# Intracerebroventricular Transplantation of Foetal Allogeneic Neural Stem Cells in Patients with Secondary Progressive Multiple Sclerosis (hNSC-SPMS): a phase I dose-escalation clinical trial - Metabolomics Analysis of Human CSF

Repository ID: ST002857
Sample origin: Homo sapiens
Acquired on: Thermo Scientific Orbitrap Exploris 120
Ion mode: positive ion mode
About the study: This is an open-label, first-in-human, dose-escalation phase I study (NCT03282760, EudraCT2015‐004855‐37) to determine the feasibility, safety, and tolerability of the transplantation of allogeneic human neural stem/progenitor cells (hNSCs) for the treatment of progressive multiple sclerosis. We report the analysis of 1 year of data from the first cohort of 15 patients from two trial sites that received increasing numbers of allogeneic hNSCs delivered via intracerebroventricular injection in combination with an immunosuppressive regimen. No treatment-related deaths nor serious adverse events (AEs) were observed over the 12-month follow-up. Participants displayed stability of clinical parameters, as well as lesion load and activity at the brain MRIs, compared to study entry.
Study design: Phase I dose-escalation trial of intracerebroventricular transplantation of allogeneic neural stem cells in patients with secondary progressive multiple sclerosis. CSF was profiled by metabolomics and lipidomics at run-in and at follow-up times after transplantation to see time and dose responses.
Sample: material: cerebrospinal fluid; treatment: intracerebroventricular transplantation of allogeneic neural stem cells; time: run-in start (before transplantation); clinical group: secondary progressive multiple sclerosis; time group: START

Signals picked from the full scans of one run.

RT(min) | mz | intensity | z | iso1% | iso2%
0.05 | 90.009 | 9.9e5 | - | - | -
0.06 | 98.512 | 2.5e7 | - | - | -
0.06 | 113.964 | 3.9e6 | 1 | 3 | -
0.06 | 154.990 | 1.6e6 | 1 | 5 | -
0.06 | 89.507 | 1.5e7 | - | - | -
0.06 | 110.020 | 5.3e6 | - | - | -
0.06 | 141.959 | 4.7e6 | 1 | 3 | -
0.06 | 182.985 | 4.3e6 | 1 | 5 | -
0.06 | 159.969 | 1.8e6 | 1 | 4 | -
0.06 | 99.014 | 1.8e6 | - | - | -
0.06 | 87.004 | 1.7e6 | - | - | -
0.06 | 97.515 | 1.5e6 | - | - | -
0.06 | 77.999 | 1.3e6 | - | - | -
0.06 | 74.096 | 1.3e6 | 1 | 3 | -
0.52 | 158.961 | 4.1e6 | 1 | 3 | -
0.52 | 186.956 | 1.3e6 | 1 | 5 | -
0.59 | 81.521 | 1.1e7 | 1 | 1 | -
0.59 | 73.532 | 7.5e7 | - | - | -
0.59 | 90.526 | 1.6e7 | - | - | -
0.59 | 74.531 | 9.4e6 | - | - | -
0.59 | 94.546 | 5.2e6 | - | - | -
0.59 | 79.018 | 5.0e6 | - | - | -
0.59 | 70.013 | 4.8e6 | - | - | -
0.59 | 125.986 | 4.8e6 | 1 | 3 | -
0.59 | 74.033 | 2.8e6 | - | - | -
0.59 | 102.034 | 2.7e6 | - | - | -
0.59 | 71.529 | 1.9e6 | - | - | -
0.59 | 91.028 | 9.9e5 | - | - | -
0.60 | 82.537 | 1.9e8 | 1 | 1 | -
0.60 | 94.045 | 4.0e7 | 1 | 0 | -
0.60 | 71.029 | 2.4e7 | 1 | 1 | 1
0.60 | 128.019 | 1.8e7 | 1 | 4 | 15
0.60 | 110.009 | 1.2e7 | 1 | 3 | 14
0.60 | 242.000 | 1.2e7 | 1 | 23 | 28
0.60 | 83.039 | 9.3e6 | - | - | -
0.60 | 74.032 | 7.9e6 | - | - | -
0.60 | 95.044 | 5.4e6 | - | - | -
0.60 | 152.036 | 5.2e6 | 1 | 8 | 7
0.60 | 96.553 | 3.3e6 | - | - | -
0.60 | 72.028 | 2.9e6 | - | - | -
0.60 | 129.020 | 2.3e6 | 1 | 12 | 4
0.60 | 167.013 | 1.8e6 | - | - | -
0.60 | 84.038 | 1.5e6 | - | - | -
0.60 | 111.010 | 1.5e6 | 1 | 10 | -
0.60 | 239.967 | 1.4e6 | 1 | 12 | 14
0.60 | 143.997 | 1.3e6 | - | - | -
0.60 | 99.531 | 1.1e6 | - | - | -
0.60 | 151.035 | 4.1e7 | 1 | 5 | 16
0.60 | 83.536 | 3.1e7 | - | - | -
0.60 | 83.038 | 2.4e7 | 1 | 0 | 2
0.60 | 123.040 | 6.8e6 | 1 | 4 | 14
0.60 | 265.016 | 6.6e6 | 1 | 26 | 29
0.60 | 102.553 | 5.7e6 | 1 | 2 | -
0.60 | 223.989 | 3.7e6 | 1 | 3 | 27
0.60 | 100.025 | 2.5e6 | 1 | 12 | 17
0.60 | 92.040 | 2.5e6 | - | - | -
0.60 | 82.014 | 1.9e6 | 1 | 11 | 13
0.60 | 169.046 | 1.8e6 | 1 | 5 | 8
0.60 | 91.543 | 1.7e6 | - | - | -
0.60 | 146.030 | 1.3e6 | 1 | 17 | -
0.60 | 91.045 | 1.2e6 | - | - | -
0.60 | 141.051 | 1.1e6 | 1 | 14 | 18
0.60 | 170.041 | 9.8e5 | 1 | 15 | 17
0.61 | 71.529 | 1.7e6 | - | - | -
0.61 | 94.546 | 4.8e6 | - | - | -
0.61 | 89.545 | 9.9e5 | - | - | -
0.62 | 147.113 | 1.6e6 | 1 | 7 | -
0.62 | 268.961 | 1.1e6 | - | - | -
0.63 | 318.937 | 1.8e6 | 1 | 22 | 27
0.63 | 386.925 | 1.4e6 | 1 | 29 | 26
0.63 | 454.912 | 1.2e6 | 1 | 25 | 30
0.63 | 590.887 | 9.6e5 | 1 | 25 | 24
0.63 | 272.944 | 9.3e6 | 1 | 12 | 16
0.63 | 204.957 | 4.6e6 | 1 | 2 | 15
0.64 | 408.919 | 5.8e6 | 1 | 16 | 12
0.64 | 340.932 | 5.5e6 | 1 | 13 | 12
0.64 | 476.907 | 4.3e6 | 1 | 16 | 13
0.64 | 544.894 | 4.0e6 | 1 | 20 | 14
0.64 | 680.869 | 3.3e6 | 1 | 27 | 12
0.64 | 748.857 | 2.9e6 | 1 | 28 | 13
0.64 | 816.844 | 2.4e6 | 1 | 31 | 12
0.64 | 612.882 | 3.2e6 | 1 | 23 | 16
0.64 | 725.860 | 2.2e6 | 1 | 48 | 13
0.64 | 759.854 | 2.1e6 | 1 | 27 | -
0.64 | 793.848 | 1.9e6 | 1 | 52 | -
0.64 | 691.867 | 1.8e6 | 2 | 42 | -
0.64 | 657.873 | 1.7e6 | 1 | 54 | -
0.64 | 827.842 | 1.7e6 | 1 | 25 | -
0.64 | 288.922 | 1.6e6 | - | - | -
0.64 | 884.832 | 1.6e6 | 1 | 39 | 16
0.64 | 353.266 | 1.5e6 | 1 | 21 | -
0.64 | 861.835 | 1.4e6 | 1 | 45 | 14
0.64 | 895.829 | 1.4e6 | 1 | 31 | -
0.64 | 220.935 | 1.1e6 | - | - | -
0.64 | 929.823 | 1.0e6 | 1 | 52 | 15
0.64 | 952.819 | 9.8e5 | 1 | 34 | 21
0.65 | 430.914 | 3.0e7 | 1 | 7 | 2
0.65 | 362.926 | 2.9e7 | 1 | 5 | 2
0.65 | 498.901 | 2.1e7 | 1 | 7 | 3
0.65 | 566.889 | 1.7e7 | 1 | 9 | 3
0.65 | 634.876 | 1.7e7 | - | - | -
0.65 | 702.864 | 1.6e7 | 1 | 11 | 3
0.65 | 770.851 | 1.2e7 | 1 | 12 | -
0.65 | 294.939 | 1.1e7 | 1 | 5 | -
0.65 | 838.839 | 9.3e6 | 1 | 15 | 4
0.65 | 668.870 | 5.5e6 | 1 | 9 | -
0.65 | 906.826 | 5.5e6 | 1 | 16 | 5
0.65 | 736.858 | 5.1e6 | - | - | -
0.65 | 425.215 | 5.0e6 | 1 | 22 | -
0.65 | 804.845 | 4.1e6 | 1 | 11 | -
0.65 | 872.833 | 3.0e6 | 1 | 14 | -
0.65 | 600.883 | 3.0e6 | 1 | 7 | -
0.65 | 940.820 | 1.8e6 | 1 | 20 | 5
0.65 | 559.132 | 1.7e6 | 1 | 41 | 23
0.65 | 446.888 | 1.6e6 | - | - | -
0.65 | 378.900 | 1.6e6 | - | - | -
0.65 | 485.113 | 1.5e6 | 1 | 29 | 22
0.65 | 737.359 | 1.3e6 | - | - | -
0.65 | 771.353 | 1.3e6 | 2 | 117 | -
0.65 | 710.851 | 1.2e6 | 1 | 15 | -
0.65 | 974.814 | 1.1e6 | - | - | -
0.65 | 514.875 | 1.1e6 | - | - | -
0.65 | 805.347 | 1.1e6 | 1 | 16 | -
0.65 | 839.340 | 1.0e6 | 2 | 141 | -
0.65 | 676.857 | 1.0e6 | - | - | -
0.65 | 635.378 | 9.5e5 | - | - | -
0.65 | 633.151 | 9.5e5 | 1 | 51 | 31
0.65 | 226.951 | 1.2e8 | 1 | 3 | 1
0.65 | 90.977 | 3.3e7 | 1 | 1 | -
0.65 | 158.964 | 2.5e7 | 1 | 2 | 1
0.65 | 242.925 | 4.5e6 | - | - | -
0.66 | 352.898 | 1.1e7 | - | - | -
0.66 | 420.885 | 1.1e7 | - | - | -
0.66 | 410.856 | 5.7e6 | - | - | -
0.66 | 478.844 | 4.3e6 | - | - | -
0.66 | 412.853 | 3.6e6 | - | - | -
0.66 | 284.910 | 3.2e6 | - | - | -
0.66 | 175.119 | 2.9e6 | 1 | 6 | -
0.66 | 219.083 | 2.9e6 | - | - | -
0.66 | 197.101 | 1.6e6 | - | - | -
0.66 | 216.923 | 3.9e7 | 1 | 2 | 33
0.66 | 342.869 | 5.0e6 | - | - | -
0.66 | 400.827 | 4.9e6 | - | - | -
0.66 | 402.825 | 4.9e6 | - | - | -
0.66 | 274.881 | 3.8e6 | - | - | -
0.66 | 460.783 | 3.3e6 | - | - | -
0.66 | 458.786 | 2.6e6 | - | - | -
0.66 | 276.878 | 2.5e6 | - | - | -
0.66 | 528.771 | 2.5e6 | - | - | -
0.66 | 232.897 | 2.0e6 | - | - | -
0.66 | 526.774 | 1.8e6 | - | - | -
0.66 | 586.730 | 1.7e6 | - | - | -
0.66 | 404.822 | 1.5e6 | - | - | -
0.66 | 189.160 | 1.1e6 | - | - | -
0.66 | 392.796 | 4.6e6 | - | - | -
0.66 | 390.799 | 4.0e6 | - | - | -
0.66 | 450.754 | 3.4e6 | - | - | -
0.66 | 332.840 | 3.3e6 | - | - | -
0.66 | 334.837 | 3.2e6 | - | - | -
0.66 | 394.793 | 2.4e6 | - | - | -
0.66 | 148.935 | 1.7e6 | - | - | -
0.66 | 462.780 | 1.5e6 | - | - | -
0.66 | 578.698 | 1.2e6 | - | - | -
0.66 | 336.834 | 1.2e6 | - | - | -
0.66 | 634.659 | 9.9e5 | - | - | -
0.67 | 80.948 | 3.0e7 | - | - | -
0.67 | 206.894 | 1.3e7 | 1 | 1 | 68
0.67 | 82.945 | 1.1e7 | - | - | -
0.67 | 264.853 | 6.5e6 | - | - | -
0.67 | 382.767 | 6.4e6 | - | - | -
0.67 | 266.850 | 6.1e6 | - | - | -
0.67 | 324.808 | 5.9e6 | - | - | -
0.67 | 440.726 | 4.6e6 | - | - | -
0.67 | 322.811 | 4.6e6 | - | - | -
0.67 | 384.764 | 4.0e6 | - | - | -
0.67 | 380.770 | 3.8e6 | - | - | -
0.67 | 442.723 | 3.7e6 | - | - | -
0.67 | 498.684 | 3.1e6 | - | - | -
0.67 | 326.805 | 3.0e6 | - | - | -
0.67 | 500.681 | 2.9e6 | - | - | -
0.67 | 140.904 | 2.7e6 | - | - | -
0.67 | 508.713 | 2.5e6 | - | - | -
0.67 | 438.728 | 2.3e6 | - | - | -
0.67 | 510.710 | 2.2e6 | - | - | -
0.67 | 558.640 | 2.2e6 | - | - | -
0.67 | 448.757 | 2.2e6 | - | - | -
0.67 | 452.751 | 2.1e6 | - | - | -
0.67 | 268.847 | 2.0e6 | - | - | -
0.67 | 556.643 | 1.9e6 | - | - | -
0.67 | 566.672 | 1.8e6 | - | - | -
0.67 | 568.669 | 1.6e6 | - | - | -
0.67 | 444.720 | 1.6e6 | - | - | -
0.67 | 560.637 | 1.5e6 | - | - | -
0.67 | 616.599 | 1.5e6 | - | - | -
0.67 | 496.687 | 1.4e6 | - | - | -
0.67 | 210.888 | 1.3e6 | - | - | -
0.67 | 506.716 | 1.3e6 | - | - | -
0.67 | 626.628 | 1.3e6 | - | - | -
0.67 | 386.761 | 1.2e6 | - | - | -
0.67 | 624.631 | 1.2e6 | - | - | -
